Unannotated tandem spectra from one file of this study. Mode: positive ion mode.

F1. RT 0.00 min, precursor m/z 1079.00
MZ = [638.1317, 764.1967, 830.2053, 834.2416, 847.2252, 848.1892, 852.3165, 865.2021, 1061.2723];
rel = [39, 52, 39, 46, 54, 61, 1000, 230, 61];

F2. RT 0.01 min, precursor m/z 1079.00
MZ = [638.1309, 764.1965, 830.2035, 834.2383, 847.2240, 848.1873, 852.3179, 865.1998, 1061.2700];
rel = [38, 51, 38, 44, 53, 60, 1000, 225, 59];

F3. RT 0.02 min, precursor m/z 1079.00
MZ = [638.1301, 764.1958, 830.2032, 834.2368, 847.2247, 848.1866, 852.3132, 865.1991, 1061.2697];
rel = [39, 51, 39, 45, 53, 61, 1000, 229, 61];

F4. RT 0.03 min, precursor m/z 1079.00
MZ = [638.1627, 764.1973, 830.2042, 834.2363, 847.2261, 848.1874, 852.3112, 865.2000, 1061.2726];
rel = [41, 52, 39, 46, 53, 61, 1000, 231, 61];

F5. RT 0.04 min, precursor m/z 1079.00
MZ = [638.1631, 764.1975, 830.2051, 834.2371, 847.2261, 848.1879, 852.3152, 865.2004, 1061.2728];
rel = [40, 51, 39, 45, 53, 60, 1000, 227, 60];

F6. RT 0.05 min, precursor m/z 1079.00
MZ = [638.1298, 764.1976, 830.2043, 834.2375, 847.2238, 848.1880, 852.3113, 853.1404, 865.2001, 1061.2714];
rel = [39, 52, 39, 45, 53, 61, 1000, 20, 229, 61];

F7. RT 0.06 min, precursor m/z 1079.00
MZ = [638.1270, 764.1949, 830.2007, 834.2339, 847.2201, 848.1846, 852.3042, 865.1964, 1061.2664];
rel = [39, 53, 40, 46, 54, 63, 1000, 233, 62];

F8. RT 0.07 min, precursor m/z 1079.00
MZ = [638.1263, 764.1957, 830.2006, 834.2328, 847.2202, 848.1843, 852.3066, 865.1963, 1061.2664];
rel = [39, 52, 40, 46, 54, 62, 1000, 232, 62];

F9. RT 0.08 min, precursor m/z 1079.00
MZ = [638.1273, 764.1952, 830.2000, 834.2333, 847.2205, 848.1842, 852.3057, 865.1969, 1061.2676];
rel = [39, 53, 40, 46, 54, 63, 1000, 234, 62];

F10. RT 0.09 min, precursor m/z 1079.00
MZ = [638.1267, 764.1953, 830.1995, 834.2328, 847.2202, 848.1837, 852.3060, 865.1962, 1061.2672];
rel = [39, 52, 40, 46, 54, 63, 1000, 234, 62];

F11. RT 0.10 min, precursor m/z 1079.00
MZ = [638.1257, 764.1957, 830.2008, 834.2333, 847.2207, 848.1847, 852.3052, 865.1981, 1061.2683];
rel = [40, 53, 41, 47, 55, 63, 1000, 236, 62];

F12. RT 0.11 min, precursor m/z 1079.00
MZ = [638.1266, 764.1978, 830.2020, 834.2344, 847.2242, 848.1864, 852.3083, 865.2001, 1061.2697];
rel = [39, 52, 41, 46, 55, 63, 1000, 235, 62];

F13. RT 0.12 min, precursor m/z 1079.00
MZ = [638.1290, 764.2012, 830.2052, 834.2380, 847.2267, 848.1892, 852.3151, 865.2029, 1061.2725];
rel = [39, 51, 40, 46, 54, 62, 1000, 230, 60];

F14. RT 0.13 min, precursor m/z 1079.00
MZ = [638.1312, 764.2020, 830.2064, 834.2402, 847.2277, 848.1903, 852.3114, 865.2046, 1061.2740];
rel = [39, 52, 40, 46, 54, 63, 1000, 233, 61];

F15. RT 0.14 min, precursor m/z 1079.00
MZ = [638.1307, 764.2028, 830.2069, 834.2399, 847.2296, 848.1919, 852.3147, 865.2051, 1061.2753];
rel = [39, 52, 40, 45, 54, 62, 1000, 230, 60];

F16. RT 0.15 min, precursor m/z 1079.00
MZ = [638.1323, 764.2030, 830.2130, 834.2416, 847.2294, 848.1923, 852.3098, 865.2062, 1061.2760];
rel = [40, 53, 41, 46, 55, 64, 1000, 236, 62];

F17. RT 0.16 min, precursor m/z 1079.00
MZ = [638.1332, 764.2036, 830.2133, 834.2410, 847.2305, 848.1925, 852.3132, 865.2064, 1061.2765];
rel = [39, 52, 40, 45, 54, 62, 1000, 231, 61];

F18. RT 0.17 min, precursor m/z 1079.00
MZ = [638.1341, 764.2051, 830.2136, 834.2427, 847.2318, 848.1937, 852.3105, 865.2076, 1061.2777];
rel = [40, 53, 41, 46, 55, 64, 1000, 235, 61];

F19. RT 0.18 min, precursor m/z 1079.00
MZ = [638.1349, 764.2050, 830.2141, 834.2423, 847.2324, 848.1943, 852.3173, 865.2074, 1061.2770];
rel = [39, 51, 40, 45, 54, 62, 1000, 229, 60];

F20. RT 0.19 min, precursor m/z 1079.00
MZ = [638.1328, 764.2028, 830.2119, 834.2401, 847.2299, 848.1923, 852.3124, 865.2057, 1061.2745];
rel = [39, 52, 40, 46, 54, 63, 1000, 231, 61];

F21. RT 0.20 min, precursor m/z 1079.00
MZ = [638.1335, 764.2020, 830.2115, 834.2406, 847.2289, 848.1919, 852.3103, 865.2052, 1061.2731];
rel = [39, 52, 40, 45, 54, 62, 1000, 230, 61];

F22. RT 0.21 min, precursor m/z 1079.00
MZ = [638.1313, 764.1989, 830.2086, 834.2349, 847.2246, 848.1885, 852.3073, 865.2015, 1061.2693];
rel = [39, 52, 40, 45, 54, 62, 1000, 230, 61];

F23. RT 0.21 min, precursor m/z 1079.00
MZ = [638.1306, 764.1971, 830.2067, 834.2354, 847.2229, 848.1869, 852.3011, 865.1995, 1061.2671];
rel = [40, 53, 41, 47, 55, 64, 1000, 237, 62];

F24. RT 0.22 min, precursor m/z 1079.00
MZ = [638.1319, 764.2001, 830.2086, 834.2391, 847.2264, 848.1895, 852.3027, 865.2030, 1061.2708];
rel = [40, 53, 41, 47, 55, 64, 1000, 236, 62];

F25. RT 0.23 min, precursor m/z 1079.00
MZ = [638.1315, 764.1985, 830.2072, 834.2344, 847.2246, 848.1871, 852.2963, 865.2006, 1061.2695];
rel = [41, 55, 42, 48, 57, 66, 1000, 242, 64];

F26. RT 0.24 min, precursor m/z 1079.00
MZ = [638.1306, 764.1968, 830.2003, 834.2347, 847.2225, 848.1865, 852.2998, 865.1987, 1061.2675];
rel = [40, 54, 40, 47, 56, 64, 1000, 238, 62];

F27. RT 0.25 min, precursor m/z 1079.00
MZ = [638.1306, 764.1971, 830.2010, 834.2354, 847.2227, 848.1869, 852.2996, 853.1407, 865.1991, 1061.2675];
rel = [40, 54, 41, 47, 56, 65, 1000, 20, 239, 63];

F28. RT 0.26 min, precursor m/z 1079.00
MZ = [638.1290, 764.1949, 830.1997, 834.2332, 847.2211, 848.1848, 852.2969, 865.1970, 1061.2644];
rel = [41, 55, 41, 48, 57, 66, 1000, 243, 64];

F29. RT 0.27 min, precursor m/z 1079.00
MZ = [638.1272, 764.1948, 830.1995, 834.2332, 847.2207, 848.1851, 852.2943, 853.1392, 865.1967, 1061.2640];
rel = [41, 55, 42, 48, 57, 66, 1000, 20, 244, 65];

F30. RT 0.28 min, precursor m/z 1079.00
MZ = [638.1274, 764.1960, 830.2002, 834.2343, 847.2219, 848.1860, 852.2971, 853.1389, 865.1978, 1061.2660];
rel = [41, 55, 41, 48, 57, 66, 1000, 20, 243, 64];

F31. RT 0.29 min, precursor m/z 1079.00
MZ = [638.1273, 764.1958, 830.2002, 834.2345, 847.2224, 848.1859, 852.2980, 853.1395, 865.1976, 1061.2659];
rel = [41, 54, 41, 48, 56, 65, 1000, 20, 241, 64];

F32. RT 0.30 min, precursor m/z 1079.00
MZ = [638.1266, 764.1936, 830.1973, 834.2313, 847.2183, 848.1755, 852.2975, 865.1948, 1061.2629];
rel = [41, 54, 41, 47, 56, 63, 1000, 240, 64];

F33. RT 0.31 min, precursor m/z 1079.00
MZ = [638.1257, 764.1927, 830.1959, 834.2301, 847.2174, 848.1748, 852.2917, 865.1865, 865.7997, 1061.2612];
rel = [41, 54, 41, 48, 56, 64, 1000, 238, 20, 64];

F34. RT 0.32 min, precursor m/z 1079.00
MZ = [638.1239, 764.1896, 830.1945, 834.2272, 847.2155, 848.1726, 852.2881, 853.1394, 865.1846, 865.8018, 1061.2599];
rel = [41, 55, 42, 48, 57, 65, 1000, 20, 242, 20, 65];

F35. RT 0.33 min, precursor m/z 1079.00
MZ = [638.1246, 764.1910, 830.1957, 834.2295, 847.2157, 848.1741, 852.2898, 853.1401, 865.1863, 865.8022, 1061.2610];
rel = [41, 55, 42, 48, 57, 65, 1000, 20, 241, 20, 65];

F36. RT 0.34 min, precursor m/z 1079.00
MZ = [638.1254, 764.1915, 830.1974, 834.2311, 847.2166, 848.1748, 852.2856, 853.1401, 865.1866, 865.8015, 1061.2627];
rel = [42, 56, 43, 49, 58, 67, 1000, 21, 248, 21, 67];

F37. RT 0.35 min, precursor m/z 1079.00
MZ = [638.1274, 764.1938, 830.2010, 834.2347, 847.2200, 848.1837, 852.2878, 853.1393, 865.1968, 1061.2667];
rel = [42, 56, 42, 49, 58, 67, 1000, 21, 251, 67];

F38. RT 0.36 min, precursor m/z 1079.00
MZ = [638.1271, 764.1919, 830.1993, 834.2336, 847.2191, 848.1753, 852.2838, 853.1445, 865.1963, 1061.2646];
rel = [42, 56, 42, 49, 58, 66, 1000, 21, 251, 67];

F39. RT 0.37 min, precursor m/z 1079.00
MZ = [638.1301, 764.1951, 830.2032, 834.2372, 847.2231, 848.1857, 852.2860, 853.1390, 865.2007, 1061.2699];
rel = [42, 56, 42, 49, 59, 68, 1000, 22, 252, 67];

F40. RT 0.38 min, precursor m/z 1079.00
MZ = [638.1298, 764.1957, 830.2012, 834.2362, 847.2220, 848.2240, 852.2820, 853.1370, 865.1993, 1061.2678];
rel = [43, 56, 43, 50, 59, 72, 1000, 22, 255, 67];

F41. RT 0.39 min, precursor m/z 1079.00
MZ = [638.1286, 764.1968, 830.2001, 834.2340, 847.2198, 848.1779, 852.2847, 853.1345, 865.1981, 1061.2670];
rel = [42, 55, 42, 49, 58, 65, 1000, 21, 250, 66];

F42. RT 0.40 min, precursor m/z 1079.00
MZ = [638.1290, 764.1947, 830.2003, 834.2335, 847.2192, 848.1785, 852.2823, 853.1333, 865.1987, 1061.2665];
rel = [42, 55, 42, 49, 58, 66, 1000, 21, 252, 66];

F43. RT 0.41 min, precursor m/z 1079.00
MZ = [638.1299, 764.1960, 830.2023, 834.2361, 847.2211, 848.1869, 852.2869, 853.1414, 865.2003, 1061.2693];
rel = [42, 55, 42, 49, 58, 67, 1000, 21, 252, 66];

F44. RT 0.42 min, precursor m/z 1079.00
MZ = [638.1288, 764.1948, 830.2013, 834.2351, 847.2191, 848.1786, 852.2859, 853.1399, 865.1987, 1061.2668];
rel = [42, 55, 42, 49, 58, 66, 1000, 21, 251, 66];

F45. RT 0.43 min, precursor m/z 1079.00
MZ = [638.1275, 764.1941, 830.1996, 834.2345, 847.2174, 848.1770, 852.2823, 853.1401, 865.1978, 1061.2659];
rel = [42, 55, 43, 49, 58, 66, 1000, 21, 252, 67];

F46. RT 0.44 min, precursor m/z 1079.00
MZ = [638.1279, 764.1948, 830.2003, 834.2356, 847.2188, 848.1774, 852.2839, 853.1409, 865.1984, 1061.2664];
rel = [42, 55, 42, 49, 58, 66, 1000, 21, 251, 67];

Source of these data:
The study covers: Serratia, Stenotrophomonas, Pantoea, Xenorhabdus
Acquired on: LTQ Velos
Material: bacterial culture extract
Title: desferrioxamine of bacteria from insects feed in cycads
Accession: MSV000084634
